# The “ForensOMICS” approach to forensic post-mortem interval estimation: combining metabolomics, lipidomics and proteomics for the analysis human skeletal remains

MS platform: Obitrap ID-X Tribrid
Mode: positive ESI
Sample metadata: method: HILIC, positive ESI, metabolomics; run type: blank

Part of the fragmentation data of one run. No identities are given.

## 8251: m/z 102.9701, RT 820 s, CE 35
#m/z,RA
51.060,0.07
53.008,0.07
56.965,0.15
86.060,1.00

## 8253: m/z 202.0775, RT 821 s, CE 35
#m/z,RA
54.017,0.04
58.051,0.03
102.091,0.03
132.123,0.04
137.103,0.03
202.077,1.00

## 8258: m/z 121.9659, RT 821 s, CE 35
#m/z,RA
50.024,0.65
62.929,1.00
80.049,0.92
94.065,1.00
102.996,0.65

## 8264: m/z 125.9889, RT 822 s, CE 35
#m/z,RA
56.965,0.57
84.959,1.00
102.970,0.22
120.981,0.06
125.986,0.04

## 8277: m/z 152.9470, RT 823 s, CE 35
#m/z,RA
58.068,0.25
87.065,0.32
102.022,0.48
107.000,1.00
130.017,0.64

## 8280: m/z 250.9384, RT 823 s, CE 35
#m/z,RA
59.049,1.00
63.096,0.13
76.976,0.12
98.984,0.91
124.055,0.15
168.860,0.12

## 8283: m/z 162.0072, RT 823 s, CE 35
#m/z,RA
50.598,0.39
55.176,0.43
63.228,0.40
65.733,0.38
81.341,0.44
138.992,1.00
147.331,0.51
147.340,0.73
147.349,0.75
147.359,0.95
147.370,0.54
147.379,0.54
147.387,0.50

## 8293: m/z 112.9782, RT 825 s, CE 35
#m/z,RA
63.986,0.35
69.045,0.49
70.065,0.41
71.952,1.00
72.885,0.26
96.080,0.74

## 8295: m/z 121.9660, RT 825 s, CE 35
#m/z,RA
62.929,1.00
66.886,0.44
80.049,0.64
93.057,0.72
94.065,0.56

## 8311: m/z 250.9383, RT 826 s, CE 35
#m/z,RA
57.995,0.12
59.049,1.00
82.896,0.15
98.984,0.98

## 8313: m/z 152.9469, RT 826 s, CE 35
#m/z,RA
58.070,0.20
102.022,0.64
107.001,1.00
130.016,0.71
139.120,0.25
146.064,0.24

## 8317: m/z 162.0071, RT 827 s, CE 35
#m/z,RA
52.050,0.32
62.929,0.39
72.947,0.33
121.965,0.32
138.992,1.00

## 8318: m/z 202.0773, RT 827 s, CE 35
#m/z,RA
102.091,0.07
106.108,0.04
112.145,0.03
154.884,0.03
172.015,0.03
202.077,1.00

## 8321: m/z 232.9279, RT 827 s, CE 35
#m/z,RA
66.935,0.90
81.083,0.88
120.073,1.00
162.195,0.94

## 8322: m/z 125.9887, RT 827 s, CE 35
#m/z,RA
56.965,0.58
84.959,1.00
102.970,0.21
120.981,0.06
125.986,0.04

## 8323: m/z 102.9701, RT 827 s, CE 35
#m/z,RA
56.965,0.17
82.907,0.08
82.949,0.07
86.060,1.00

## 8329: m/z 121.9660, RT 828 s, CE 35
#m/z,RA
62.929,1.00
80.049,0.77
119.942,0.62

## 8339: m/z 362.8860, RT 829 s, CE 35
#m/z,RA
67.006,0.81
80.041,0.76
102.066,0.77
194.077,0.83
302.051,1.00
324.013,0.81

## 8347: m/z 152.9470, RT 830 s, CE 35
#m/z,RA
52.080,0.26
102.022,1.00
107.000,0.77
130.016,0.60

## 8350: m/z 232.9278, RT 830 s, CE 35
#m/z,RA
68.549,0.17
73.946,0.20
77.217,0.19
78.344,0.18
97.267,0.21
169.503,0.19
173.461,1.00

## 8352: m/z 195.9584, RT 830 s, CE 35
#m/z,RA
53.935,0.51
59.196,0.57
79.725,0.52
83.795,0.58
89.059,0.80
106.767,0.54
107.311,0.52
121.405,0.62
133.573,0.51
150.891,0.69
154.419,0.50
173.457,1.00
173.464,0.70

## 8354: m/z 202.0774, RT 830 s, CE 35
#m/z,RA
54.033,0.03
62.085,0.04
99.902,0.03
102.091,0.04
124.942,0.03
151.935,0.03
189.981,0.04
202.077,1.00

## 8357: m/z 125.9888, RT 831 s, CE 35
#m/z,RA
56.965,0.57
84.959,1.00
102.970,0.23
120.980,0.06
125.986,0.04

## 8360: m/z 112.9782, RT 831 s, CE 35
#m/z,RA
71.952,0.75
81.057,0.65
96.081,1.00

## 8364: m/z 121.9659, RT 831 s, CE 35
#m/z,RA
76.087,0.52
77.912,0.63
80.049,0.79
93.057,0.86
94.065,1.00
117.129,0.50

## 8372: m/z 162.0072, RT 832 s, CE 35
#m/z,RA
54.630,0.51
66.231,0.38
83.240,0.38
83.615,0.44
86.700,0.45
108.097,0.41
124.175,0.44
138.992,0.53
143.311,0.40
147.301,0.44
147.347,0.70
147.356,1.00
147.366,0.75

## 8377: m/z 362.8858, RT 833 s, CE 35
#m/z,RA
61.671,0.14
67.835,0.18
76.393,0.16
87.965,0.13
105.599,0.17
127.793,0.16
139.939,0.14
144.448,0.16
173.456,1.00
173.465,0.49
177.385,0.17
180.252,0.16
347.396,0.17

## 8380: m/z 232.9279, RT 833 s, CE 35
#m/z,RA
62.443,0.41
63.931,0.40
69.545,0.43
103.544,0.40
118.911,0.40
125.115,0.39
134.728,0.42
135.795,0.39
173.462,1.00

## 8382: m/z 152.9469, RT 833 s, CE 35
#m/z,RA
88.990,0.51
102.022,0.83
107.001,1.00
130.016,0.88

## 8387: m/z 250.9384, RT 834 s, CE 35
#m/z,RA
59.049,0.84
69.029,0.13
85.003,0.12
98.984,1.00
182.843,0.12
